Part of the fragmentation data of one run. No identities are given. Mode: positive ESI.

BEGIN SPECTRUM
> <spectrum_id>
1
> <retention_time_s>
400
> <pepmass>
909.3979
# Ion m/z	Intensity
144.0819	100.0
307.1438	86.9
865.3994	49.3
866.3973	34.4
308.1470	25.6
188.0698	23.6
211.0940	21.8
309.1523	15.6
722.3329	14.6
166.0842	14.5
END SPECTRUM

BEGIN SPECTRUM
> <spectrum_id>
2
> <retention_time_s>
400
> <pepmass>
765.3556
# Ion m/z	Intensity
188.0694	100.0
146.0595	36.0
351.1310	35.9
164.0701	26.2
189.0723	21.5
278.1411	21.0
221.1274	19.9
144.0839	18.6
170.0597	15.8
369.1388	13.4
END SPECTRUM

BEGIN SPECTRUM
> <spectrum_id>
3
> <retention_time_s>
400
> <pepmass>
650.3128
# Ion m/z	Intensity
250.1080	100.0
236.0912	76.0
254.1013	61.0
293.1488	60.7
266.1028	50.7
252.0859	30.2
249.1562	25.2
222.1089	25.1
309.1425	24.7
152.0694	19.8
END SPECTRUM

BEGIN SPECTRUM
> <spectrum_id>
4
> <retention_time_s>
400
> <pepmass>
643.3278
# Ion m/z	Intensity
272.1483	100.0
243.1218	60.6
240.1236	40.5
179.0696	40.4
273.1515	22.6
254.1379	21.5
352.1554	21.5
211.0972	19.1
139.0396	17.6
222.1125	17.5
END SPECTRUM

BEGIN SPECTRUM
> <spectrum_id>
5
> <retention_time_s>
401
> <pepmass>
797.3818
# Ion m/z	Intensity
188.0710	100.0
369.1428	53.3
182.0825	28.5
146.0605	23.7
189.0728	13.2
370.1460	12.5
144.0814	8.8
797.3721	4.1
183.0851	3.8
147.0659	3.3
END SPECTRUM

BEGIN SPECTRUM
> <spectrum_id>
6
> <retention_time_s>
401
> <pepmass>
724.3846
# Ion m/z	Intensity
296.1498	100.0
297.1516	21.9
196.0977	19.2
294.0983	8.5
178.0867	5.1
308.1150	4.6
266.1378	4.4
166.0859	4.3
164.0703	3.2
298.1520	2.9
END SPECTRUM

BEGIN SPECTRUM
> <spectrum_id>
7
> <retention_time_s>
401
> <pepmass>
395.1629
# Ion m/z	Intensity
144.0813	100.0
145.0813	15.7
168.0806	14.5
181.0739	13.3
182.0848	13.0
188.0670	13.0
289.0567	13.0
314.1429	12.6
180.0663	12.2
263.0779	11.9
END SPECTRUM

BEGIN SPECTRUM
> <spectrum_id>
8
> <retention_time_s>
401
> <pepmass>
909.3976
# Ion m/z	Intensity
188.0709	100.0
351.1341	53.6
164.0709	18.3
146.0606	14.5
189.0739	11.5
144.0811	10.7
352.1365	10.0
307.1406	5.6
353.1459	3.5
240.1177	2.9
END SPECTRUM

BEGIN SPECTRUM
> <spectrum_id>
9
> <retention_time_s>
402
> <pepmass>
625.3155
# Ion m/z	Intensity
222.1133	100.0
254.1379	96.2
384.1788	69.1
352.1533	63.8
139.0390	54.6
179.0706	54.4
170.0954	49.4
240.1225	43.3
625.3114	42.5
165.0539	40.0
END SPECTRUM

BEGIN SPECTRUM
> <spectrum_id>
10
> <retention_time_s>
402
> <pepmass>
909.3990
# Ion m/z	Intensity
188.0709	100.0
351.1332	52.6
146.0608	20.9
164.0713	16.3
189.0744	16.0
352.1352	12.7
144.0806	11.0
353.1465	4.8
865.4044	3.4
147.0643	3.1
END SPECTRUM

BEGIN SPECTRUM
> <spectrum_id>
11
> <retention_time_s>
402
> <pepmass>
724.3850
# Ion m/z	Intensity
296.1486	100.0
308.1114	16.6
196.0970	14.9
297.1523	14.9
351.1533	13.3
164.0683	12.3
328.1173	8.8
352.1527	6.7
178.0857	6.4
294.0932	5.4
END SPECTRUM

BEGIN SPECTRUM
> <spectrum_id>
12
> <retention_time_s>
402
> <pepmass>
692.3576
# Ion m/z	Intensity
264.1224	100.0
278.1385	65.0
164.0702	51.9
308.1126	35.6
294.0977	29.2
266.1010	25.1
178.0844	23.3
265.1256	20.2
296.1112	18.6
351.1528	16.1
END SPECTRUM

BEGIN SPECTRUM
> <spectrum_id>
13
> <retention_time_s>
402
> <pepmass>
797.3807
# Ion m/z	Intensity
188.0698	100.0
369.1448	51.0
146.0583	24.1
189.0723	15.2
182.0810	14.7
370.1476	9.8
144.0806	7.9
145.0858	7.9
797.3895	7.4
118.0644	6.6
END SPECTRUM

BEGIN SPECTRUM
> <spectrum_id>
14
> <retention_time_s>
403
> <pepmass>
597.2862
# Ion m/z	Intensity
208.0972	100.0
240.1231	64.3
226.1075	39.1
179.0708	27.6
211.0961	24.6
138.0552	17.6
209.0996	15.1
258.1332	14.8
180.1015	12.6
222.1134	10.0
END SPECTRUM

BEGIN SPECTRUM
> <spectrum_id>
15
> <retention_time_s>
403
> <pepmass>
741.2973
# Ion m/z	Intensity
245.1073	100.0
595.2662	80.9
347.1379	75.2
315.1095	56.2
639.2587	46.0
741.2866	43.6
596.2693	41.6
665.2685	38.3
301.1718	37.9
299.1540	36.3
END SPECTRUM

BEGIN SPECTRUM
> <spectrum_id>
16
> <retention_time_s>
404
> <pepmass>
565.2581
# Ion m/z	Intensity
208.0961	100.0
240.1210	50.2
196.0968	34.5
138.0545	21.6
228.1238	19.2
211.0961	18.7
179.0713	13.4
199.0935	11.5
149.0555	10.7
197.0888	9.9
END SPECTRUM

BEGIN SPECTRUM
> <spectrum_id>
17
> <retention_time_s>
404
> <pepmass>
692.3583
# Ion m/z	Intensity
264.1232	100.0
278.1383	42.2
164.0705	36.1
266.1015	23.6
265.1231	20.1
294.0957	18.1
308.1109	16.3
178.0847	13.6
351.1526	12.2
294.1300	12.2
END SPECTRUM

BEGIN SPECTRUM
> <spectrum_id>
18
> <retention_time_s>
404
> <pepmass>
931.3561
# Ion m/z	Intensity
240.1227	100.0
208.0966	61.8
211.0968	18.2
209.1020	15.6
222.1138	10.7
241.1261	10.1
692.2253	8.1
913.3334	7.2
181.0817	7.0
179.0694	6.6
END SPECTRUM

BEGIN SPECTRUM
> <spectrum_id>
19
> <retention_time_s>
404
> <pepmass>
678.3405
# Ion m/z	Intensity
264.1216	100.0
294.0963	63.0
178.0868	25.9
164.0703	24.3
307.1649	23.3
266.1040	22.6
265.1250	17.2
337.1375	16.9
293.1447	16.1
222.1499	15.0
END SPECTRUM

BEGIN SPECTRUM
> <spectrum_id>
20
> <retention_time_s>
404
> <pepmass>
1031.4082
# Ion m/z	Intensity
240.1211	100.0
208.0966	80.4
241.1288	28.8
222.1149	26.0
1031.3953	22.8
692.2430	21.4
211.0950	20.8
209.1000	19.6
662.2269	16.7
792.2833	13.1
END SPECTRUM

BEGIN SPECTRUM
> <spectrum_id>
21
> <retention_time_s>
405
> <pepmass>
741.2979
# Ion m/z	Intensity
245.1071	100.0
595.2693	73.7
347.1387	58.3
639.2552	51.4
709.2504	51.1
315.1127	50.2
299.1542	47.1
331.1428	39.0
336.1504	38.2
741.2899	37.7
END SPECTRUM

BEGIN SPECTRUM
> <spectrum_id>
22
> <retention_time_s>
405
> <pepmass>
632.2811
# Ion m/z	Intensity
254.1387	100.0
179.0703	61.3
307.1426	55.2
236.0902	51.4
222.1130	49.4
250.1066	32.5
208.0971	29.9
240.1212	27.1
211.0977	26.4
258.1301	21.1
END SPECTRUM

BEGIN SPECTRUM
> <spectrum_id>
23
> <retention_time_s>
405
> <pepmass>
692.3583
# Ion m/z	Intensity
264.1222	100.0
278.1382	76.6
266.1016	46.1
164.0709	45.4
265.1259	23.8
294.0966	20.2
294.1351	18.4
279.1382	14.4
308.1148	13.0
178.0866	10.2
END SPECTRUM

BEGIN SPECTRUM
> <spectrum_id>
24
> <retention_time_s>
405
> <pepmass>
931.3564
# Ion m/z	Intensity
240.1229	100.0
208.0968	97.2
211.0960	19.7
241.1263	17.1
179.0721	14.1
209.0992	10.9
692.2396	9.2
180.1101	8.3
913.3406	7.5
704.2299	6.2
END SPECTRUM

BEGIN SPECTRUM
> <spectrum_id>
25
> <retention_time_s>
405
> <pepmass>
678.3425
# Ion m/z	Intensity
264.1229	100.0
294.0962	87.7
248.0919	66.0
278.1335	51.0
282.1251	47.3
178.0861	46.4
307.1622	35.8
280.1132	35.5
293.1121	33.3
282.0977	32.3
END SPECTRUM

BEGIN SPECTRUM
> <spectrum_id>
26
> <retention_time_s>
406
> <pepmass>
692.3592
# Ion m/z	Intensity
264.1228	100.0
164.0710	41.8
278.1384	38.6
265.1245	11.3
266.0998	11.1
279.1410	10.7
308.1102	7.6
321.1791	7.6
296.1506	7.4
351.1551	6.9
END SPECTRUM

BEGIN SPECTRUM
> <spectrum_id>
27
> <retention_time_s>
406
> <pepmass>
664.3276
# Ion m/z	Intensity
250.1076	100.0
293.1485	84.9
266.1013	46.9
268.1172	30.2
251.1106	24.2
236.0920	19.7
294.1492	18.5
280.1166	16.3
291.1313	14.1
178.0858	13.0
END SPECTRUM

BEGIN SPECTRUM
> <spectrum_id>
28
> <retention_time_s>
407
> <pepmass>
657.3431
# Ion m/z	Intensity
398.1984	100.0
254.1379	95.3
384.1781	84.9
366.1700	71.4
170.0955	64.8
625.3129	61.4
165.0543	60.1
197.0818	59.9
222.1142	46.0
334.1406	44.6
END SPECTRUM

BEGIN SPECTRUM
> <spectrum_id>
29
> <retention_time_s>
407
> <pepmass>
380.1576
# Ion m/z	Intensity
144.0803	100.0
199.0834	15.0
146.0616	13.8
314.0845	13.4
181.0755	12.3
195.0859	11.0
143.0739	10.7
358.1285	10.5
289.0948	10.4
118.0612	10.2
END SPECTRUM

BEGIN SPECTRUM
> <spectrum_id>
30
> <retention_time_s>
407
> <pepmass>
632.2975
# Ion m/z	Intensity
236.0916	100.0
254.1381	36.5
222.1117	19.8
240.1224	17.6
179.0705	16.4
238.1070	14.8
250.1070	13.9
208.0965	12.8
237.0956	11.5
181.0849	11.0
END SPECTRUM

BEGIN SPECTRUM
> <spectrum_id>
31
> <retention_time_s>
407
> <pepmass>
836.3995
# Ion m/z	Intensity
278.1379	100.0
279.1418	21.4
164.0717	15.5
280.1531	9.4
792.4031	9.4
281.1624	4.5
793.3969	4.0
377.2237	4.0
170.0996	3.7
236.1630	3.4
END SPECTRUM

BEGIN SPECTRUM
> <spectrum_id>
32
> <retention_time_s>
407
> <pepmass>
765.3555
# Ion m/z	Intensity
188.0694	100.0
408.1917	36.8
221.1277	27.9
146.0603	26.0
351.1325	21.7
178.0862	20.0
144.0813	13.4
208.0991	13.0
240.1257	12.4
143.0739	11.7
END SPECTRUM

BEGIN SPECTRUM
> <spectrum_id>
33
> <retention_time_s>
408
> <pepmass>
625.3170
# Ion m/z	Intensity
384.1809	100.0
139.0398	89.9
352.1536	83.4
254.1377	60.4
593.2855	44.9
170.0964	42.1
222.1124	31.2
385.1833	30.8
594.2897	23.9
353.1599	23.7
END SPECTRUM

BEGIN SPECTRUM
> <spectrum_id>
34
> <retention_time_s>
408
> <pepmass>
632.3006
# Ion m/z	Intensity
236.0915	100.0
254.1379	52.4
240.1225	39.6
179.0700	38.1
250.1056	34.3
222.1123	30.4
255.1418	22.6
238.1060	21.4
208.0971	20.8
237.0952	17.8
END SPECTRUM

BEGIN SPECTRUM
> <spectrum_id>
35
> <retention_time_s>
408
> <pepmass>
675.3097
# Ion m/z	Intensity
293.1133	100.0
307.1628	73.6
336.1560	73.5
264.1223	66.3
178.0860	50.3
280.1148	48.5
281.1153	41.0
294.1025	37.6
249.1242	34.7
352.1545	32.2
END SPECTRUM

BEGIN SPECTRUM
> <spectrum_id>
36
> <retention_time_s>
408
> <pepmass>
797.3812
# Ion m/z	Intensity
188.0708	100.0
369.1443	39.8
146.0602	25.9
182.0809	21.9
189.0737	11.1
370.1476	10.2
170.0623	6.1
144.0814	5.6
347.1340	4.4
383.1594	4.0
END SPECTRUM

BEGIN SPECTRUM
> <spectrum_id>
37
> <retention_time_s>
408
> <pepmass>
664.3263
# Ion m/z	Intensity
250.1073	100.0
293.1483	45.1
266.1022	44.5
249.1601	15.4
238.1064	13.1
268.1189	12.9
280.1189	12.3
251.1104	10.7
307.1423	10.1
178.0846	9.4
END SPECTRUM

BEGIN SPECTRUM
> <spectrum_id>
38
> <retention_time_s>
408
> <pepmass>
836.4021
# Ion m/z	Intensity
278.1380	100.0
279.1408	28.1
164.0681	13.1
236.1637	9.8
280.1452	7.7
792.4139	5.9
377.2171	4.7
240.1252	4.4
180.1017	4.1
312.1265	3.8
END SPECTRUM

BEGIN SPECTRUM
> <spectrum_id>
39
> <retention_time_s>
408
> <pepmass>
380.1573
# Ion m/z	Intensity
144.0823	100.0
372.1460	32.6
145.0840	11.1
139.0394	10.9
263.0826	10.6
117.0696	9.8
181.0787	9.2
143.0746	9.2
170.0957	8.0
153.0541	7.9
END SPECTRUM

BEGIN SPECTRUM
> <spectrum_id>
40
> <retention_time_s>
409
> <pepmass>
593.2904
# Ion m/z	Intensity
208.0969	100.0
240.1224	65.9
179.0693	31.9
211.0957	29.7
226.1074	28.7
139.0398	28.6
352.1525	23.7
222.1136	19.5
593.2870	15.5
138.0551	14.9
END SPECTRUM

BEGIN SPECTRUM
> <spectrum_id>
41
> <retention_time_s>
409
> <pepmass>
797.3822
# Ion m/z	Intensity
188.0703	100.0
369.1459	54.2
182.0810	34.4
146.0609	23.2
189.0728	13.6
370.1436	9.3
383.1586	8.9
347.1379	7.1
118.0662	5.6
147.0638	4.7
END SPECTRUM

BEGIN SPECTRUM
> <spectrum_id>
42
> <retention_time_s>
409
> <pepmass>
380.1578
# Ion m/z	Intensity
144.0807	100.0
143.0730	25.5
372.1443	25.2
145.0829	14.2
289.0577	13.4
340.1209	12.7
137.0619	12.3
170.0997	12.0
235.0891	11.8
307.1128	10.3
END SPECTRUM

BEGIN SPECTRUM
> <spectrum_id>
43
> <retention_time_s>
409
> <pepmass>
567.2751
# Ion m/z	Intensity
196.0965	100.0
199.0972	42.5
208.0966	34.6
228.1218	33.7
240.1208	32.8
139.0394	22.2
340.1512	20.3
144.0813	20.1
222.1146	19.0
200.1008	17.0
END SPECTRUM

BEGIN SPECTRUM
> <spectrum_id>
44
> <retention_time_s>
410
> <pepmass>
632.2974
# Ion m/z	Intensity
254.1376	100.0
250.1072	96.1
236.0912	85.6
179.0706	71.5
222.1130	63.1
240.1223	48.4
211.0964	46.0
208.0959	41.4
181.0848	37.4
238.1067	32.6
END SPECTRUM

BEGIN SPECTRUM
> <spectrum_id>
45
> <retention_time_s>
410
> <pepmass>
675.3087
# Ion m/z	Intensity
264.1221	100.0
178.0865	98.9
278.1385	86.4
307.1626	83.8
294.0981	56.6
321.1811	43.9
164.0714	43.8
351.1546	36.5
305.1465	35.8
293.1111	34.9
END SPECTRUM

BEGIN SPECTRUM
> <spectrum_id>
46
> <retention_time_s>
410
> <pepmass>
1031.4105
# Ion m/z	Intensity
240.1233	100.0
208.0953	83.3
179.0704	23.3
222.1136	23.1
241.1280	19.6
211.0960	17.7
1031.3992	17.3
792.2860	13.6
368.1116	13.0
180.1013	12.0
END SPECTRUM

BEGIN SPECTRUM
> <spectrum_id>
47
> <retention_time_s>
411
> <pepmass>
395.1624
# Ion m/z	Intensity
144.0809	100.0
145.0845	24.3
117.0695	13.4
115.0521	11.4
143.0703	11.2
277.0965	8.8
180.0665	8.4
146.0597	7.2
181.0701	7.2
208.1045	7.0
END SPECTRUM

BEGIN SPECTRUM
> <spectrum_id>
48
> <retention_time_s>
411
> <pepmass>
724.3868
# Ion m/z	Intensity
296.1485	100.0
196.0976	19.4
312.1233	18.2
164.0705	16.7
328.1169	15.1
297.1517	13.6
308.1109	12.5
166.0863	7.8
329.1165	6.7
165.0756	5.9
END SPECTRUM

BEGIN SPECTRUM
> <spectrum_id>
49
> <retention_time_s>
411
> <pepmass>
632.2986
# Ion m/z	Intensity
254.1390	100.0
236.0918	99.5
250.1054	74.7
222.1115	45.8
179.0692	45.3
238.1063	37.1
240.1224	32.9
208.0967	30.5
211.0965	30.2
237.0981	26.3
END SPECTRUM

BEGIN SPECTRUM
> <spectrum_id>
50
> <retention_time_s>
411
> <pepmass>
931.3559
# Ion m/z	Intensity
240.1232	100.0
208.0960	78.2
211.0966	20.7
241.1281	14.9
931.3445	12.6
138.0547	12.2
179.0706	11.3
501.1761	9.0
222.1037	8.6
242.1296	8.1
END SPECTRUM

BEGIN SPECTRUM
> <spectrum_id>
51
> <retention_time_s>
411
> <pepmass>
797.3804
# Ion m/z	Intensity
188.0697	100.0
347.1379	52.3
369.1419	42.8
146.0586	26.5
189.0746	21.0
182.0815	16.2
348.1457	15.7
370.1479	11.5
144.0792	8.7
147.0646	8.7
END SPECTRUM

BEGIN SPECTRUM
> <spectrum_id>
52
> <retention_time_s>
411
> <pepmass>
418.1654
# Ion m/z	Intensity
146.0601	100.0
118.0668	46.5
289.0567	34.2
188.0729	33.5
263.0797	28.2
144.0816	25.8
227.0833	24.6
143.0686	22.9
233.0699	20.0
156.0767	18.8
END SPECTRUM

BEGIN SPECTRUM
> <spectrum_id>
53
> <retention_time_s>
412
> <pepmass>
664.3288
# Ion m/z	Intensity
250.1077	100.0
293.1497	36.4
268.1187	28.0
251.1105	16.3
249.1597	14.1
178.0868	12.5
294.1517	9.7
266.0992	7.0
180.1018	6.9
236.0917	5.6
END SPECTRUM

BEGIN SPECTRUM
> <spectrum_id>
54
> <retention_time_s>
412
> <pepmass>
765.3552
# Ion m/z	Intensity
188.0713	100.0
144.0810	22.6
146.0604	20.5
369.1451	19.6
189.0721	16.3
351.1333	16.3
182.0818	13.8
221.1264	13.3
307.1425	13.1
408.1925	11.8
END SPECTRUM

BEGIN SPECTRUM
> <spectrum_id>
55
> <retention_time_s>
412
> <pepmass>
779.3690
# Ion m/z	Intensity
188.0712	100.0
351.1336	31.1
146.0600	25.7
189.0739	15.5
164.0707	14.2
144.0812	12.6
352.1349	10.1
170.0604	5.7
118.0651	4.5
165.0765	4.4
END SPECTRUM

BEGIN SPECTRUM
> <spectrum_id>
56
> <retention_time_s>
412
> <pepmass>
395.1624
# Ion m/z	Intensity
144.0803	100.0
180.0674	22.0
145.0851	19.0
115.0528	18.1
176.0717	17.1
372.1416	15.2
261.1019	14.8
143.0728	14.0
199.0861	13.7
207.0812	11.5
END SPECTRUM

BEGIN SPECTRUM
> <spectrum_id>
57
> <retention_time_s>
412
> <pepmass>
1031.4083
# Ion m/z	Intensity
240.1232	100.0
208.0973	87.8
211.0952	22.7
241.1252	17.1
1031.3978	14.2
209.0989	11.8
792.2834	11.8
222.1116	11.7
180.0990	7.8
179.0709	7.4
END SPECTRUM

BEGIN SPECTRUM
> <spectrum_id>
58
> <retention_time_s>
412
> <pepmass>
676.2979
# Ion m/z	Intensity
294.0981	100.0
278.1390	95.3
178.0874	38.9
282.0958	38.3
337.1371	33.8
164.0709	33.2
352.1529	26.5
305.1522	25.3
295.1036	25.2
321.1804	25.2
END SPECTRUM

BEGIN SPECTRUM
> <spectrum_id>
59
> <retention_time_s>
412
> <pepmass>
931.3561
# Ion m/z	Intensity
240.1236	100.0
208.0958	73.3
211.0942	25.7
241.1247	24.9
351.1678	21.7
209.1004	19.8
500.1585	16.8
180.1010	16.6
138.0556	14.7
212.0983	13.8
END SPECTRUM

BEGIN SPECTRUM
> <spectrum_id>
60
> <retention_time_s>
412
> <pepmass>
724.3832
# Ion m/z	Intensity
296.1488	100.0
297.1494	21.7
328.1176	13.8
312.1205	10.2
310.1640	9.2
196.0975	8.0
164.0689	7.9
182.0830	7.7
165.0533	7.3
144.0793	6.5
END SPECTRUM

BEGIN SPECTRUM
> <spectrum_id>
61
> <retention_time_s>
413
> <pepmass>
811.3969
# Ion m/z	Intensity
188.0709	100.0
383.1601	74.0
196.0973	53.6
146.0601	25.9
384.1624	13.4
189.0747	13.0
197.0994	9.7
811.3906	8.8
144.0819	8.2
385.1627	8.0
END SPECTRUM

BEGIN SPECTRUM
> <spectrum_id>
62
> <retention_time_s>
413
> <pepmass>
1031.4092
# Ion m/z	Intensity
240.1227	100.0
208.0973	68.8
211.0987	20.0
241.1282	16.3
1031.4047	14.5
138.0553	11.4
792.2850	11.0
209.0998	10.9
500.1749	7.8
179.0678	7.3
END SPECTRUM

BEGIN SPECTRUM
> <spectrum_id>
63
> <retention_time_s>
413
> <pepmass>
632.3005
# Ion m/z	Intensity
250.1073	100.0
254.1385	53.4
179.0718	33.3
293.1477	29.9
249.1599	29.6
222.1112	29.1
181.0865	23.6
208.0983	22.3
236.0916	21.8
251.1096	21.3
END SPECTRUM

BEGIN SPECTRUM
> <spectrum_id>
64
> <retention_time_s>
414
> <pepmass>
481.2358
# Ion m/z	Intensity
144.0811	100.0
145.0834	26.8
237.0973	24.0
171.1007	19.7
127.0793	19.3
170.0964	16.9
139.0403	16.7
338.1672	16.7
262.1207	15.4
249.1281	15.1
END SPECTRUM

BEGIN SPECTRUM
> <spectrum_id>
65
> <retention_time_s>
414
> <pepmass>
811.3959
# Ion m/z	Intensity
188.0711	100.0
196.0983	35.6
383.1607	29.9
146.0607	25.8
384.1639	16.1
189.0737	14.7
144.0805	7.5
197.1000	5.6
254.1007	5.2
147.0641	3.4
END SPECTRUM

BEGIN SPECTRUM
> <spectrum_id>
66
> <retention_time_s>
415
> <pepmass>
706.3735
# Ion m/z	Intensity
278.1386	100.0
164.0708	20.1
279.1419	17.9
294.0971	12.6
312.1142	10.1
280.1482	5.7
337.1418	5.4
310.1629	4.9
178.0861	4.5
262.1057	4.2
END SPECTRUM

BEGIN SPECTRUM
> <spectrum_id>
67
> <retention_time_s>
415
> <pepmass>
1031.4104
# Ion m/z	Intensity
240.1235	100.0
208.0968	90.5
211.0972	29.9
241.1253	28.2
222.1125	14.7
1031.4020	12.2
209.0977	9.3
325.0658	9.3
793.2902	9.2
662.2271	7.6
END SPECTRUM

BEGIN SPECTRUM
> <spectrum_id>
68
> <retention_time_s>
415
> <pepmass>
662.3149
# Ion m/z	Intensity
264.1225	100.0
266.1025	62.0
278.1396	61.2
280.1169	58.6
250.1076	57.3
178.0874	49.8
321.1818	41.1
291.1314	31.2
265.1277	27.4
266.1359	26.7
END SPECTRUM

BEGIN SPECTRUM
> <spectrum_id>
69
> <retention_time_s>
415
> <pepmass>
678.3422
# Ion m/z	Intensity
278.1373	100.0
294.0965	96.5
178.0872	85.1
336.1592	80.2
305.1495	78.9
321.1798	72.8
280.1171	72.6
262.1065	71.9
293.1146	65.3
264.1196	64.4
END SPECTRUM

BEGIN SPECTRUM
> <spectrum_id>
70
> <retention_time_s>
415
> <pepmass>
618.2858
# Ion m/z	Intensity
208.0963	100.0
240.1228	56.6
307.1422	45.6
209.0978	40.0
258.1337	39.1
226.1037	38.8
211.0960	27.8
308.1440	24.7
179.0697	21.0
229.1095	20.9
END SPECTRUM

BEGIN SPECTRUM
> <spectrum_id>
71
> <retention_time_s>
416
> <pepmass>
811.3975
# Ion m/z	Intensity
188.0712	100.0
383.1601	69.1
196.0975	52.1
146.0593	26.5
384.1641	18.2
189.0748	15.5
197.1031	9.1
166.0851	9.0
144.0813	8.2
353.1510	6.8
END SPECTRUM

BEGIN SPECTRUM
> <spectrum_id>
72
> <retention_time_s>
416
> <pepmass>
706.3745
# Ion m/z	Intensity
278.1383	100.0
164.0710	27.9
279.1413	16.0
294.0981	10.1
312.1089	8.5
280.1491	6.7
310.1666	5.2
178.0830	3.7
308.1213	3.7
335.1992	3.7
END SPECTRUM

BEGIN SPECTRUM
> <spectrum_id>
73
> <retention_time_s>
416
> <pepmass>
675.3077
# Ion m/z	Intensity
293.1124	100.0
278.1371	79.2
294.1009	64.5
178.0865	61.7
292.1646	46.9
321.1813	46.0
305.1492	44.3
336.1547	43.3
262.1050	41.8
282.1005	39.6
END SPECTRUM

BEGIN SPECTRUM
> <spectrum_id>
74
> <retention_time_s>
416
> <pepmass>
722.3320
# Ion m/z	Intensity
308.1129	100.0
326.1237	97.2
296.1498	94.9
351.1561	56.6
144.0828	37.1
310.1647	34.9
178.0870	31.5
166.0849	27.3
307.1580	25.2
275.1357	21.7
END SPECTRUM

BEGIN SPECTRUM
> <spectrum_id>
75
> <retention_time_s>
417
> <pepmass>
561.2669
# Ion m/z	Intensity
178.0862	100.0
165.0557	83.9
179.0688	62.6
170.0981	57.4
221.1284	52.8
171.0992	50.8
352.1554	44.0
208.0982	39.0
240.1207	34.3
222.1117	34.1
END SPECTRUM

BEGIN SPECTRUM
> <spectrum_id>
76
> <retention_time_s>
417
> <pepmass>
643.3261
# Ion m/z	Intensity
208.0970	100.0
272.1477	99.0
240.1212	94.9
254.1386	92.7
211.0960	67.0
352.1523	65.7
170.0958	37.6
209.0974	33.6
384.1819	33.6
139.0399	33.1
END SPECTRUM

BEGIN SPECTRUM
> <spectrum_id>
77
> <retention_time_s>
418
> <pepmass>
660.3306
# Ion m/z	Intensity
264.1232	100.0
278.1392	83.3
266.1039	61.1
164.0715	49.6
254.1372	32.4
240.1218	26.7
291.1328	26.2
352.1497	25.1
321.1814	23.4
277.1904	23.0
END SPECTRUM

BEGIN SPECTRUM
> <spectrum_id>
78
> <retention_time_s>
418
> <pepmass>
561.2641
# Ion m/z	Intensity
178.0867	100.0
179.0697	91.5
170.0950	87.9
352.1528	58.3
240.1231	49.9
222.1115	44.4
208.0968	44.1
165.0529	43.8
146.0625	39.2
194.0931	30.4
END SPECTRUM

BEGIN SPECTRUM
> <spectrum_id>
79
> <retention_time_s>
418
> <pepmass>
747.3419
# Ion m/z	Intensity
188.0709	100.0
146.0600	54.7
351.1330	36.0
178.0862	35.3
144.0823	34.5
221.1291	31.9
365.1466	20.2
240.1182	15.6
281.1210	14.3
352.1634	13.9
END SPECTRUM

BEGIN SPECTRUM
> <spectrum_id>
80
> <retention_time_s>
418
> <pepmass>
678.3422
# Ion m/z	Intensity
278.1389	100.0
321.1805	56.2
294.0981	56.1
305.1472	47.9
262.1089	38.8
282.1333	36.4
337.1385	31.7
252.1210	26.1
279.1408	23.0
178.0855	21.2
END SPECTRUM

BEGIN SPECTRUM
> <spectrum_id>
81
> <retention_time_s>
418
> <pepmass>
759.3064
# Ion m/z	Intensity
351.1708	100.0
352.1727	38.8
349.1502	15.5
170.0945	12.2
208.0979	9.2
171.1027	8.3
330.1240	8.2
165.0490	7.9
331.1393	7.7
759.2968	6.9
END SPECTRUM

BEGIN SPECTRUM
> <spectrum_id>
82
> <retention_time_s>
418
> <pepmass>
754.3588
# Ion m/z	Intensity
351.1609	100.0
308.1132	78.8
352.1653	34.6
240.1187	32.3
208.0984	31.7
144.0775	21.2
170.0944	19.8
221.1239	19.8
296.1121	19.6
309.1150	18.4
END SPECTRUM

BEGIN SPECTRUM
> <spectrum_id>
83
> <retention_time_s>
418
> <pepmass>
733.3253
# Ion m/z	Intensity
310.1641	100.0
281.1291	32.9
733.3193	26.6
196.0954	22.4
451.1816	18.6
365.1498	16.9
335.1616	13.1
144.0799	12.2
351.1670	11.5
164.0676	11.3
END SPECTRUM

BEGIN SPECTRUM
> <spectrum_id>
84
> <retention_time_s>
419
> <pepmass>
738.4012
# Ion m/z	Intensity
310.1644	100.0
196.0968	25.5
311.1686	18.2
312.1212	18.0
294.0921	5.7
337.1406	3.4
166.0886	3.3
164.0703	3.1
325.1566	3.1
313.1210	3.1
END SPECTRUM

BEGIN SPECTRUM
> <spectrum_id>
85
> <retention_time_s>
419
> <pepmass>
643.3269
# Ion m/z	Intensity
240.1219	100.0
208.0969	95.5
254.1376	55.1
272.1477	52.6
211.0956	38.0
384.1809	36.5
139.0384	36.0
352.1568	34.6
170.0971	28.7
179.0708	22.7
END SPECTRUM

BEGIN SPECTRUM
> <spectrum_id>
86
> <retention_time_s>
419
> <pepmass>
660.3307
# Ion m/z	Intensity
264.1228	100.0
278.1375	66.1
164.0716	39.8
321.1823	33.1
280.1182	26.5
277.1884	24.3
266.1404	23.1
265.1239	21.8
279.1409	17.4
266.1013	14.8
END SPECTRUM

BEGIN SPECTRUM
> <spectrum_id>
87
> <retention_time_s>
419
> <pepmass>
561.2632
# Ion m/z	Intensity
179.0706	100.0
166.0869	99.6
208.0975	60.4
222.1149	49.7
221.1252	45.0
170.0974	44.8
178.0828	42.8
240.1215	38.2
147.0452	35.6
211.0931	27.9
END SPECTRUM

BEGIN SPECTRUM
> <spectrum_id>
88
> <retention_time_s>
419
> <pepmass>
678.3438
# Ion m/z	Intensity
294.0970	100.0
278.1376	53.0
295.1015	30.5
337.1382	28.9
321.1790	28.1
252.1230	21.9
178.0852	21.3
266.1373	20.1
279.1420	17.3
282.1337	16.5
END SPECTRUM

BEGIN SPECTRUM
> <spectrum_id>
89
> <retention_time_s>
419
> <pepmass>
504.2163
# Ion m/z	Intensity
278.1369	100.0
164.0712	73.7
234.1480	66.9
144.0815	43.8
188.0712	31.3
235.1532	23.5
279.1414	21.4
146.0632	20.6
192.1039	20.5
95.0508	16.4
END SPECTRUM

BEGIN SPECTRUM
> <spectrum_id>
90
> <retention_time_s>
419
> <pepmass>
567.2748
# Ion m/z	Intensity
208.0964	100.0
240.1212	64.6
211.0970	41.4
144.0787	32.6
138.0538	29.9
241.1216	21.3
179.0694	20.6
340.1576	12.1
209.0944	11.7
210.0871	11.3
END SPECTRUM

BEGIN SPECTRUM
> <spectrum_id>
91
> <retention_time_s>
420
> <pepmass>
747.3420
# Ion m/z	Intensity
188.0708	100.0
144.0802	30.2
146.0593	30.2
178.0878	27.8
240.1223	27.1
351.1332	25.8
189.0731	21.7
221.1271	21.0
164.0668	19.3
408.1833	16.1
END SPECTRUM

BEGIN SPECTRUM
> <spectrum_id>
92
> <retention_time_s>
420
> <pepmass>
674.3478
# Ion m/z	Intensity
294.0964	100.0
337.1376	44.2
278.1378	40.6
178.0849	19.6
282.0952	19.4
292.1567	18.3
321.1812	15.0
295.0995	13.1
264.1174	12.2
352.1525	11.9
END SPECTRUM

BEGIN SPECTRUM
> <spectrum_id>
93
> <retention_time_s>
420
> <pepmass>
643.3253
# Ion m/z	Intensity
208.0964	100.0
254.1376	93.9
240.1238	88.6
211.0972	78.7
170.0956	41.5
222.1120	41.4
352.1534	39.7
593.2848	39.4
255.1399	37.3
384.1809	34.6
END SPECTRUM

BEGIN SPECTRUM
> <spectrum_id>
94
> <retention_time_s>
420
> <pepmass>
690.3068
# Ion m/z	Intensity
308.1126	100.0
278.1393	73.4
351.1549	63.0
178.0866	42.6
292.1530	29.6
352.1543	28.2
266.1394	27.4
321.1796	26.9
264.1245	24.4
296.1130	24.2
END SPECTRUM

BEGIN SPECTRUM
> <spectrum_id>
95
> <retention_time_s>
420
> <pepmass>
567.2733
# Ion m/z	Intensity
208.0969	100.0
240.1194	33.2
211.0975	18.2
138.0540	16.7
209.1022	14.5
328.1446	10.2
146.0577	9.1
222.1124	8.7
137.0638	8.1
141.0569	7.5
END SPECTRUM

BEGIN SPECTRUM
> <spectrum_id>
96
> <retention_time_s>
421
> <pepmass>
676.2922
# Ion m/z	Intensity
294.0966	100.0
278.1390	35.8
337.1388	34.4
264.1230	20.5
321.1792	16.4
295.1009	15.5
282.0941	12.6
292.1583	12.4
180.1035	11.5
139.0400	9.9
END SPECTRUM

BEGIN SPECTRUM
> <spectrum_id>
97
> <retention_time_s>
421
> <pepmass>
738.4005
# Ion m/z	Intensity
310.1646	100.0
311.1656	24.3
196.0987	14.9
312.1187	11.2
164.0692	10.0
166.0887	8.9
312.1720	7.6
144.0795	7.5
297.1292	6.9
170.0883	5.1
END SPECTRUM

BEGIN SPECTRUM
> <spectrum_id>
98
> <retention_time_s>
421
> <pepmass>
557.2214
# Ion m/z	Intensity
331.1440	100.0
166.0873	64.0
332.1481	38.6
144.0821	34.5
208.0984	25.6
179.0688	23.1
178.0863	18.7
381.1794	17.7
302.1188	14.8
168.0780	13.6
END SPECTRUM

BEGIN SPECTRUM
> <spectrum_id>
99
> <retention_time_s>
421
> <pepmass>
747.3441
# Ion m/z	Intensity
188.0707	100.0
351.1367	41.4
144.0819	37.5
146.0605	35.4
307.1410	28.2
166.0859	19.8
353.1526	19.8
221.1275	19.4
352.1317	18.9
164.0704	18.4
END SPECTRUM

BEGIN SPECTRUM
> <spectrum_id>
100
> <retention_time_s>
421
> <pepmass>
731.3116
# Ion m/z	Intensity
287.1186	100.0
731.3080	45.7
457.2028	42.6
144.0827	33.8
261.1029	29.2
547.2060	23.8
279.1116	20.2
528.2055	16.8
263.1218	16.5
365.1478	15.4
END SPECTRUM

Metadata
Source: Psychotria acuminata
MS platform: impact
Preparation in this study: Plant extracts analysed at 10x, 20x or 100x dilution by LC-MS/MS on a Bruker impact QTOF.
Study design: Leaf extracts of several Rubiaceae species (Psychotria, Palicourea, Coussarea) were profiled by LC-MS for metabolite comparison across species. Samples were run at different dilutions with several biological replicates per species.
Dose: 10x dilution
Material: plant extract
Data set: Psychotria Plant Extracts
